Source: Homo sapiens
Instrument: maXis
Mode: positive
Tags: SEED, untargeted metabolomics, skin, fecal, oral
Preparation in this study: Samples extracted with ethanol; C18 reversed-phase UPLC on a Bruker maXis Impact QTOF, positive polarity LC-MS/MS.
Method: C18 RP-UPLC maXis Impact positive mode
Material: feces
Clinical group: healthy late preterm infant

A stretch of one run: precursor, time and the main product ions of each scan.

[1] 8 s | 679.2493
337.1045 51 / 338.1085 9 / 365.1356 100 / 366.1377 18 / 367.1453 3 / 485.0731 2

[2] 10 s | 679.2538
337.1054 50 / 338.1077 10 / 339.1134 3 / 365.1367 100 / 366.1392 23

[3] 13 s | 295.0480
158.9293 19 / 160.9911 20 / 176.9384 13 / 179.0019 28 / 194.9465 16 / 197.0114 72 / 204.9350 8 / 214.9160 18 / 215.0225 100 / 216.0253 11 / 222.9435 10 / 232.9296 23 / 250.9374 29 / 285.0637 9

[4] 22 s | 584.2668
147.0773 10 / 164.1074 10 / 196.1337 21 / 201.0871 13 / 225.0876 12 / 260.1611 14 / 333.1455 11 / 338.1714 100 / 339.1665 23 / 350.1719 19 / 368.1821 47 / 369.1811 10 / 386.1928 18 / 548.2444 9

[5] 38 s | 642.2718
164.1073 10 / 196.1326 9 / 229.1191 9 / 230.1376 12 / 279.1326 19 / 283.0927 20 / 307.1287 17 / 318.1659 9 / 396.1767 100 / 397.1792 24 / 408.1764 28 / 426.1880 37 / 444.1965 9 / 462.2095 15

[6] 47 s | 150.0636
77.0404 26 / 95.0504 33 / 96.0549 5 / 105.0354 100 / 106.0384 12

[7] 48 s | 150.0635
77.0404 28 / 78.0455 5 / 95.0497 32 / 105.0356 100 / 106.0378 8

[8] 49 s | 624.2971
378.2027 6 / 393.9702 2 / 475.9926 3 / 477.9890 4 / 540.0052 11 / 558.0156 4 / 588.2769 2 / 622.0289 100

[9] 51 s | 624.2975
230.1384 2 / 378.2024 8 / 392.1919 2 / 393.9700 2 / 475.9926 2 / 477.9886 4 / 540.0051 10 / 558.0161 3 / 588.2762 4 / 622.0289 100

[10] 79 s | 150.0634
77.0401 26 / 78.0445 2 / 84.9612 2 / 91.0538 2 / 95.0501 29 / 105.0364 100 / 106.0476 9

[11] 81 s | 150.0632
77.0408 25 / 95.0506 32 / 105.0362 100 / 106.0434 6 / 107.0462 4

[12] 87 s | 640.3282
164.1076 13 / 196.1355 8 / 277.1917 55 / 278.1931 13 / 305.1842 26 / 306.1854 9 / 307.2039 13 / 335.1961 8 / 392.1933 10 / 394.2336 100 / 395.2358 24 / 406.2336 8 / 424.2423 33 / 460.2661 7

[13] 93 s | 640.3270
164.1057 13 / 196.1335 12 / 227.1744 8 / 230.1381 11 / 277.1906 63 / 278.1941 11 / 281.1494 11 / 305.1867 26 / 307.2016 19 / 335.1960 9 / 394.2337 100 / 395.2353 24 / 406.2333 11 / 424.2429 37

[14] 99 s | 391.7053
116.0722 18 / 129.1027 30 / 150.0914 23 / 164.1070 15 / 198.1128 18 / 210.1118 13 / 212.1260 20 / 216.1245 36 / 230.1385 100 / 231.1414 12 / 307.1667 29 / 309.1783 29 / 355.1867 27 / 357.2017 16

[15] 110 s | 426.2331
86.0985 8 / 125.1078 84 / 126.1114 6 / 127.1213 8 / 133.0609 11 / 153.1018 71 / 154.1031 7 / 155.1179 48 / 169.1333 30 / 180.9911 7 / 181.0969 100 / 182.0993 11 / 183.1128 73 / 265.1409 7

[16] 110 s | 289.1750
84.0826 35 / 123.0449 20 / 130.0863 100 / 139.0106 4 / 139.0395 36 / 147.0452 14 / 179.0705 4 / 235.0472 4 / 261.0328 4

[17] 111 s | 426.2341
87.0552 3 / 125.1082 77 / 126.1117 5 / 127.1232 4 / 133.0609 9 / 153.1025 71 / 154.1062 5 / 155.1185 18 / 169.1335 12 / 181.0973 100 / 182.1008 8 / 183.1130 17 / 265.1419 5 / 343.1664 3

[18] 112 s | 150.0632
77.0392 22 / 78.0448 5 / 95.0498 29 / 105.0350 100 / 106.0369 8

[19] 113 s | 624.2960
235.1440 2 / 263.1386 2 / 475.9921 3 / 477.9881 4 / 540.0043 11 / 558.0158 4 / 622.0275 100

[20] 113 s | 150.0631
77.0398 14 / 95.0502 30 / 96.0532 4 / 105.0357 100 / 106.0453 5

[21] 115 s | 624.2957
235.1439 3 / 263.1391 3 / 378.2022 3 / 393.9696 2 / 475.9925 2 / 477.9876 4 / 540.0049 11 / 558.0149 4 / 622.0277 100

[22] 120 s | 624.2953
235.1437 4 / 263.1390 4 / 378.2017 3 / 455.9856 2 / 475.9918 2 / 477.9879 4 / 540.0042 10 / 558.0155 3 / 622.0273 100

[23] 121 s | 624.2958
235.1435 4 / 263.1383 5 / 378.2015 4 / 455.9858 2 / 475.9923 2 / 477.9876 4 / 540.0042 10 / 558.0152 4 / 622.0273 100

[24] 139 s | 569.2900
164.1069 12 / 196.1327 15 / 210.1122 6 / 212.1276 3 / 230.1381 6 / 245.1854 10 / 277.1898 6 / 323.1955 100 / 324.1988 20 / 325.2043 3 / 353.2061 13 / 371.2164 14 / 389.2270 10 / 533.2688 5

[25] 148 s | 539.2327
191.0827 3 / 200.0813 3 / 202.0978 4 / 213.1220 4 / 218.0920 44 / 219.0937 6 / 246.0876 6 / 331.1753 7 / 337.1019 4 / 359.1686 5 / 377.1800 100 / 378.1830 20 / 379.1817 3 / 539.2326 6

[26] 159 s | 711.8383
129.1026 16 / 182.1168 14 / 227.1015 16 / 279.1331 15 / 302.1335 84 / 436.1695 17 / 500.2326 15 / 588.7911 100 / 589.2929 62 / 589.7949 20 / 603.7964 46 / 604.2991 32 / 604.8002 13 / 621.8074 16

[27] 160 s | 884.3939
217.1174 100 / 218.1208 13 / 309.1057 12 / 330.2009 15 / 339.1167 20 / 375.1385 10 / 422.1903 29 / 452.2004 39 / 453.2062 13 / 638.2980 12 / 650.2740 12 / 668.3098 27 / 669.3127 9 / 866.3823 19

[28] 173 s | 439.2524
137.0697 3 / 152.0703 100 / 153.0735 9 / 154.0852 5 / 237.1577 38 / 238.1620 7 / 255.1347 3 / 265.1535 43 / 266.1572 6 / 267.1654 2 / 293.1515 3 / 368.2190 3 / 437.2479 3 / 439.2520 20

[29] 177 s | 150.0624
77.0395 26 / 91.0545 4 / 95.0499 29 / 105.0357 100 / 106.0375 9 / 143.0033 4

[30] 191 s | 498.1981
110.0709 30 / 140.0524 50 / 168.0471 29 / 184.0420 32 / 194.1166 100 / 195.1141 24 / 229.0623 31 / 239.1373 45 / 267.1548 26 / 269.1592 26 / 277.1115 25 / 321.0978 29 / 479.2458 26 / 496.2731 45

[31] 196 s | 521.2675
128.1077 17 / 134.0708 100 / 156.0800 31 / 207.1112 11 / 217.1061 17 / 245.1012 17 / 247.1557 12 / 265.1396 14 / 293.1590 97 / 294.1606 17 / 335.1678 16 / 362.1805 53 / 519.1454 14 / 521.2677 57

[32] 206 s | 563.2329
227.0596 3 / 245.0681 14 / 247.0918 9 / 263.0779 23 / 267.1537 5 / 285.1278 4 / 301.0940 38 / 302.0976 5 / 305.1337 3 / 319.1037 100 / 320.1077 13 / 321.1253 4 / 337.1010 3 / 563.2322 7

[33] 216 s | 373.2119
89.0612 30 / 109.1001 8 / 126.0551 14 / 133.0867 23 / 135.1157 10 / 149.0590 12 / 151.1117 5 / 170.0593 8 / 177.1107 7 / 194.1163 100 / 195.1185 8 / 211.1686 7 / 212.1254 12 / 240.1204 7

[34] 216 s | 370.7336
89.0602 24 / 107.0496 7 / 126.0547 19 / 133.0860 22 / 138.0541 7 / 177.1118 6 / 194.1163 100 / 195.1171 8 / 212.1280 35 / 240.1207 16 / 368.1748 6 / 368.2097 7 / 369.1847 6 / 369.2282 8

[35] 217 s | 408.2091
86.0970 5 / 120.0812 6 / 128.1066 52 / 129.1100 4 / 152.0697 100 / 153.0727 9 / 154.0851 5 / 166.0861 7 / 169.1311 4 / 215.1374 8 / 237.1574 24 / 238.1589 3 / 265.1525 26 / 266.1571 3

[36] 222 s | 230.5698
77.0397 8 / 95.0491 10 / 105.0338 100 / 106.0368 9 / 149.0586 48 / 150.0623 6 / 160.9902 12 / 163.0267 5 / 179.0000 28 / 181.0371 3 / 197.0109 50 / 198.0136 4 / 215.0208 69 / 216.0237 6

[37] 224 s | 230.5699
77.0398 7 / 95.0497 11 / 105.0338 100 / 106.0368 9 / 149.0590 50 / 150.0614 6 / 160.9903 15 / 163.0267 5 / 179.0006 28 / 181.0366 3 / 197.0106 54 / 198.0144 4 / 215.0209 68 / 216.0241 5

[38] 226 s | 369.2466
138.0529 14 / 149.0948 6 / 194.1156 48 / 196.1810 7 / 212.1257 16 / 215.0183 6 / 224.1738 86 / 225.1761 12 / 252.1701 49 / 253.1708 8 / 349.1963 37 / 353.2014 8 / 367.2071 100 / 369.2414 14

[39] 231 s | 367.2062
105.0343 10 / 135.0800 7 / 179.0007 9 / 197.0099 9 / 209.0697 8 / 215.0216 23 / 249.1414 8 / 251.1222 69 / 263.0811 7 / 321.0159 10 / 349.1943 28 / 365.1339 20 / 365.1905 39 / 367.2049 100

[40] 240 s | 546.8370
89.0604 19 / 102.0693 5 / 124.0810 5 / 133.0850 30 / 144.0764 4 / 146.0922 3 / 177.1106 11 / 233.0767 14 / 335.1764 4 / 337.1021 100 / 338.1033 16 / 365.1323 3 / 529.2099 6 / 545.2846 5

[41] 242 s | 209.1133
77.0394 7 / 81.0706 2 / 91.0555 2 / 95.0487 11 / 99.0447 3 / 105.0335 100 / 105.0680 2 / 106.0360 3 / 107.0877 3 / 109.0648 3 / 109.1008 3 / 133.0995 2 / 149.0593 48 / 150.0614 2

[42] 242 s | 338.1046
105.0361 39 / 123.0813 40 / 125.0935 33 / 137.1000 29 / 153.0888 34 / 179.1044 29 / 197.0094 36 / 203.0539 36 / 215.0230 43 / 247.0822 50 / 335.1832 47 / 336.1452 30 / 336.1819 100 / 338.1038 65

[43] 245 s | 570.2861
156.0797 100 / 157.0829 10 / 158.0951 4 / 183.0902 13 / 184.0744 4 / 239.1156 9 / 291.0880 5 / 342.1784 14 / 343.1801 5 / 384.1879 41 / 385.1908 8 / 398.1236 5 / 487.1621 7 / 570.2850 10

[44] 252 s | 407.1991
123.0787 10 / 125.0947 13 / 153.0897 9 / 227.1259 12 / 233.0779 12 / 247.0834 10 / 251.1238 41 / 265.1363 10 / 293.1277 10 / 389.1866 10 / 391.2094 8 / 405.1851 26 / 405.2214 25 / 407.2009 100

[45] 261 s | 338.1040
79.0531 4 / 95.0891 3 / 107.0492 4 / 135.0797 7 / 149.0960 5 / 153.0872 4 / 154.0641 4 / 155.1036 3 / 156.0802 3 / 197.0116 3 / 209.0452 3 / 335.1787 44 / 336.1832 100 / 338.1049 11

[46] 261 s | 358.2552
95.0871 13 / 97.0657 9 / 105.0339 70 / 123.0806 10 / 125.0590 12 / 131.0846 9 / 135.1155 19 / 137.0933 10 / 141.0918 10 / 149.0592 9 / 151.1105 9 / 163.0746 100 / 209.1146 21 / 260.1229 10

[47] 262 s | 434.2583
95.0861 29 / 125.0969 31 / 128.1058 100 / 135.1170 20 / 157.0862 23 / 163.1132 28 / 197.0821 23 / 213.1083 59 / 227.1263 22 / 233.0764 75 / 235.0925 21 / 277.0963 26 / 431.2420 26 / 431.2929 23

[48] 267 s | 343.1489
95.0864 5 / 105.0329 100 / 106.0349 7 / 121.1001 5 / 123.0802 7 / 125.0939 5 / 135.0797 6 / 137.0957 5 / 157.0960 14 / 163.0744 76 / 163.1107 10 / 164.0780 12 / 202.0574 8 / 215.0180 5

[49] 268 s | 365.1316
93.0712 13 / 105.0707 15 / 109.0638 25 / 109.1012 14 / 125.0601 17 / 141.0877 17 / 149.0567 17 / 149.0973 17 / 211.0939 15 / 223.0954 16 / 349.1925 23 / 363.1761 31 / 363.2104 53 / 365.1312 100

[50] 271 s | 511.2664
121.0995 34 / 131.0834 32 / 133.1001 76 / 145.0997 77 / 147.1149 35 / 157.1001 94 / 159.1146 60 / 211.1465 35 / 253.1925 93 / 255.2075 93 / 351.1586 54 / 395.2905 100 / 396.2939 37 / 413.2984 33

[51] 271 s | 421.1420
95.0859 5 / 105.0319 5 / 107.0858 8 / 123.0785 5 / 125.0943 7 / 149.0611 5 / 149.0957 10 / 167.1046 5 / 180.9884 5 / 209.0706 5 / 305.0959 5 / 335.1787 7 / 419.2329 32 / 421.1414 100

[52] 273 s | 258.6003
77.0394 2 / 95.0486 5 / 105.0332 100 / 106.0368 10 / 160.9897 9 / 163.0738 35 / 164.0771 4 / 179.0001 20 / 197.0106 40 / 198.0138 3 / 211.0251 4 / 215.0202 47 / 216.0232 5 / 229.0365 3

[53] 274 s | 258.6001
77.0393 3 / 95.0495 4 / 105.0334 100 / 106.0367 8 / 151.0267 3 / 160.9905 5 / 163.0736 44 / 164.0775 5 / 178.9992 15 / 197.0095 23 / 211.0261 3 / 215.0200 28 / 216.0227 2 / 229.0374 3

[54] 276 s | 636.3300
136.0748 21 / 144.0789 27 / 156.0788 23 / 168.0773 7 / 183.0889 62 / 184.0902 9 / 261.1062 14 / 313.1496 7 / 316.1614 13 / 330.1764 9 / 342.1775 100 / 343.1809 23 / 633.3400 9 / 636.3346 10

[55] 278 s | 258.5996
95.0487 4 / 105.0330 100 / 106.0362 9 / 133.0155 3 / 160.9895 15 / 163.0737 34 / 164.0763 4 / 178.9991 33 / 191.0564 4 / 197.0097 57 / 198.0116 5 / 215.0197 82 / 216.0228 8 / 233.0309 6

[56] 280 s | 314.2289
85.0287 76 / 86.0314 4 / 93.0687 3 / 95.0850 4 / 105.0330 37 / 106.0375 3 / 107.0848 3 / 109.1008 5 / 135.1155 8 / 144.1008 10 / 149.0581 100 / 150.0612 9 / 255.1561 6 / 314.2284 16

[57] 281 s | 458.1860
227.0767 9 / 255.0726 12 / 263.0786 9 / 281.0886 19 / 291.0721 32 / 299.0988 24 / 309.0826 100 / 310.0854 19 / 327.0934 33 / 328.0961 7 / 368.1552 7 / 412.1821 7 / 440.1763 27 / 458.1863 11

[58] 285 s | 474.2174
125.0461 12 / 168.0642 15 / 179.0789 8 / 194.1154 82 / 195.1189 12 / 225.0834 11 / 235.1417 9 / 253.1522 14 / 261.1065 8 / 263.0779 13 / 281.1458 100 / 282.1493 17 / 291.1300 51 / 292.1332 9

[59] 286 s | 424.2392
107.0849 7 / 140.0692 9 / 194.1156 100 / 195.1171 12 / 196.1308 23 / 210.1818 7 / 223.1417 8 / 239.1366 24 / 251.2113 17 / 279.2021 50 / 307.1985 48 / 308.2039 11 / 421.2523 8 / 422.2534 6

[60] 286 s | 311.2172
81.0700 6 / 85.0298 8 / 95.0862 6 / 99.0445 10 / 105.0331 44 / 105.0685 5 / 109.0994 5 / 123.0808 5 / 125.0960 7 / 137.0957 7 / 143.0681 8 / 149.0585 100 / 149.0935 8 / 309.2003 13

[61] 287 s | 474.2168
125.0463 14 / 168.0636 17 / 179.0792 9 / 194.1153 97 / 195.1186 11 / 225.0837 13 / 235.1401 11 / 253.1510 14 / 261.1062 7 / 281.1459 100 / 282.1492 16 / 291.1297 56 / 292.1342 10 / 309.1412 8

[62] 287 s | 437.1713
125.0956 3 / 175.1100 9 / 228.1279 3 / 235.1305 15 / 236.1324 3 / 245.1342 3 / 246.1390 4 / 317.1316 6 / 377.1518 14 / 378.1566 3 / 435.1573 100 / 435.2311 13 / 435.2616 9 / 437.1699 8

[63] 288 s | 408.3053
100.0746 25 / 119.0839 18 / 159.1149 17 / 185.1289 19 / 199.1455 31 / 209.1298 29 / 213.1601 30 / 227.1393 36 / 227.1769 20 / 319.2368 49 / 337.2488 100 / 338.2511 22 / 354.2751 90 / 355.2772 27

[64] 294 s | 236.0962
95.0490 7 / 105.0334 100 / 106.0347 9 / 153.0216 17 / 163.0740 26 / 167.0215 11 / 171.0295 15 / 183.0288 8 / 189.0409 33 / 193.0363 7 / 201.0423 11 / 207.0505 10 / 209.0474 13 / 227.0571 35

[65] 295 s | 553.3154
184.0697 5 / 194.0794 3 / 194.1151 66 / 195.1181 9 / 239.1364 6 / 279.2032 28 / 280.2036 3 / 307.1976 100 / 308.2000 19 / 335.1917 17 / 336.1921 3 / 434.2607 3 / 550.3083 3 / 551.3105 13

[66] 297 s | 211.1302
77.0392 9 / 79.0558 2 / 91.0547 6 / 95.0488 13 / 95.0855 2 / 99.0452 2 / 105.0330 100 / 105.0689 4 / 106.0354 4 / 107.0848 3 / 109.0615 2 / 119.0852 2 / 149.0587 51 / 150.0611 3

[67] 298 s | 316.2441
85.0287 100 / 86.0319 5 / 95.0850 3 / 105.0329 24 / 144.1010 15 / 149.0584 62 / 150.0617 6 / 155.1410 7 / 257.1711 16 / 258.1754 2 / 316.2444 33

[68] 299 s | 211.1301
77.0375 4 / 79.0552 4 / 81.0337 4 / 81.0700 4 / 83.0500 4 / 91.0527 3 / 93.0690 5 / 95.0487 24 / 105.0338 100 / 105.0699 5 / 106.0371 5 / 121.1001 3 / 149.0575 59 / 150.0620 4

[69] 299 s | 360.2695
85.0283 71 / 95.0849 10 / 105.0329 67 / 119.0837 8 / 141.0939 9 / 144.0978 14 / 145.0480 14 / 149.0576 13 / 163.0737 100 / 164.0757 13 / 179.0690 9 / 215.0229 9 / 283.1879 10 / 360.2696 73

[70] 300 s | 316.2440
85.0286 100 / 86.0326 4 / 105.0329 24 / 106.0361 2 / 144.1005 13 / 149.0582 58 / 150.0619 6 / 155.1413 8 / 257.1716 12 / 316.2440 23

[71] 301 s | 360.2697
85.0278 35 / 93.0674 6 / 105.0335 70 / 123.0760 5 / 125.0951 10 / 135.0437 6 / 145.0497 7 / 149.0581 15 / 153.0905 8 / 163.0742 100 / 164.0745 5 / 165.0876 5 / 193.1186 5 / 360.2689 21

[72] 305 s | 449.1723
97.1021 6 / 121.0995 8 / 125.0951 12 / 139.1101 9 / 189.1098 7 / 203.1251 8 / 227.1250 14 / 241.1428 8 / 245.1336 13 / 259.1499 9 / 333.0900 24 / 334.0930 6 / 447.2281 12 / 449.1725 100

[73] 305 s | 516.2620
125.0945 2 / 188.1037 8 / 209.1620 3 / 216.0984 7 / 244.0933 100 / 245.0981 18 / 246.1020 2 / 261.1057 8 / 329.1822 6 / 357.1766 19 / 358.1799 5 / 516.2605 3

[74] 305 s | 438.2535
119.0860 7 / 180.0997 89 / 181.1047 11 / 182.1147 30 / 194.1154 21 / 196.1685 11 / 237.1936 15 / 249.1467 6 / 265.1873 76 / 266.1920 16 / 293.1825 43 / 294.1825 11 / 435.2653 100 / 436.2697 41

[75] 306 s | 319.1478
105.0322 11 / 106.0390 5 / 107.0512 5 / 117.0667 5 / 123.0773 7 / 147.0787 5 / 149.0568 13 / 150.0615 8 / 151.0643 11 / 197.0065 7 / 197.1110 16 / 215.0225 7 / 317.1724 5 / 319.1468 100

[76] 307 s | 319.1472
93.0695 6 / 105.0335 7 / 125.0944 6 / 135.0783 5 / 149.0559 10 / 150.0619 13 / 151.0658 6 / 165.0881 4 / 186.0868 4 / 197.1131 18 / 198.1126 4 / 215.0214 5 / 317.1795 4 / 319.1461 100

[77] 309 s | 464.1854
105.0325 10 / 125.0951 3 / 139.1112 2 / 149.0218 27 / 149.0578 100 / 150.0238 3 / 150.0612 9 / 193.0466 2 / 193.0827 6 / 227.1249 4 / 233.0764 2 / 241.1389 4 / 429.2395 3 / 461.2398 3

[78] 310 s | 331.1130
105.0330 31 / 113.0588 14 / 121.0274 63 / 122.0302 3 / 149.0581 100 / 150.0609 9 / 165.0525 61 / 166.0556 4

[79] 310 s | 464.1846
89.0596 7 / 105.0306 12 / 135.0788 4 / 145.0997 5 / 149.0216 33 / 149.0586 100 / 150.0617 9 / 193.0851 11 / 278.2175 10 / 393.0766 6 / 461.2416 12 / 461.2883 6 / 462.2522 6 / 462.2843 6

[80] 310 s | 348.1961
105.0322 5 / 105.0675 2 / 106.0362 3 / 109.1011 4 / 113.0588 100 / 114.0619 6 / 121.0268 17 / 133.0983 2 / 149.0567 19 / 149.0938 3 / 165.0531 27 / 191.0595 2 / 229.0755 2 / 245.0659 3

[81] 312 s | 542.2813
103.0373 4 / 109.0992 4 / 125.0955 6 / 143.1068 4 / 153.0876 4 / 162.1106 100 / 163.1129 11 / 233.0746 4 / 261.1064 6 / 337.0986 11 / 381.1806 6 / 483.2076 15 / 539.2656 5 / 539.2877 5

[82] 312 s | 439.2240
105.0339 7 / 107.0855 6 / 113.0592 8 / 123.0784 6 / 149.0596 7 / 151.1120 7 / 167.1060 6 / 184.0690 8 / 233.0734 11 / 245.0645 6 / 436.2673 56 / 437.2414 24 / 437.2700 23 / 439.2225 100

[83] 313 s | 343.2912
81.0694 3 / 95.0497 3 / 95.0857 5 / 105.0333 49 / 125.0940 3 / 135.0429 3 / 135.1149 3 / 149.0583 3 / 163.0729 52 / 164.0752 6 / 183.1702 5 / 209.0568 4 / 240.2286 100 / 241.2338 12

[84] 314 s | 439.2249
99.0786 6 / 105.0695 6 / 127.0730 6 / 133.0985 8 / 135.0780 8 / 137.0923 6 / 149.0583 9 / 163.1083 10 / 167.1081 7 / 227.1229 6 / 233.0746 8 / 436.2678 60 / 437.2468 31 / 439.2242 100

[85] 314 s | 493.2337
105.0340 4 / 107.0841 4 / 125.0952 6 / 135.0787 5 / 163.1088 4 / 189.1082 4 / 245.1350 7 / 249.1059 45 / 250.1092 6 / 267.1136 5 / 305.1316 22 / 491.2543 15 / 491.2825 13 / 493.2334 100

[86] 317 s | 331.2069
83.0860 3 / 97.1012 13 / 105.0330 31 / 107.0851 6 / 121.0267 8 / 125.0949 20 / 133.1012 3 / 149.0583 100 / 149.1326 3 / 150.0616 9 / 153.0901 7 / 165.0523 11 / 171.0992 6 / 189.1087 8

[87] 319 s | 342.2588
85.0285 100 / 105.0327 85 / 107.0848 7 / 109.1007 7 / 121.0998 12 / 133.1006 7 / 135.0438 7 / 137.0937 6 / 144.0999 17 / 163.0731 87 / 163.1461 12 / 164.0780 12 / 283.1893 16 / 342.2592 56

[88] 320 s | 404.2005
83.0497 5 / 85.0283 6 / 93.0694 23 / 105.0693 100 / 106.0718 7 / 111.0431 10 / 119.0465 4 / 121.0635 94 / 122.0668 7 / 129.0544 14 / 144.0243 4 / 147.0646 9 / 163.0744 4 / 267.1189 5

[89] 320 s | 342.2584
85.0286 100 / 93.0699 3 / 95.0853 3 / 97.0650 4 / 97.1012 4 / 105.0328 43 / 107.0836 3 / 121.1011 4 / 144.0995 17 / 163.0737 36 / 163.1464 10 / 164.0754 4 / 283.1875 12 / 342.2591 34

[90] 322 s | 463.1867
109.0992 1 / 125.0950 3 / 149.0575 2 / 159.1163 2 / 161.0952 2 / 191.1048 2 / 233.0738 5 / 241.1394 2 / 243.0828 3 / 245.1329 2 / 347.1046 21 / 348.1065 5 / 461.2436 7 / 463.1860 100

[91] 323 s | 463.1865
125.0944 4 / 135.1151 3 / 153.1244 3 / 227.1262 3 / 233.0764 5 / 243.0796 4 / 245.1327 3 / 255.1548 5 / 347.1050 20 / 348.1057 4 / 443.2591 2 / 461.2417 4 / 461.2748 5 / 463.1874 100
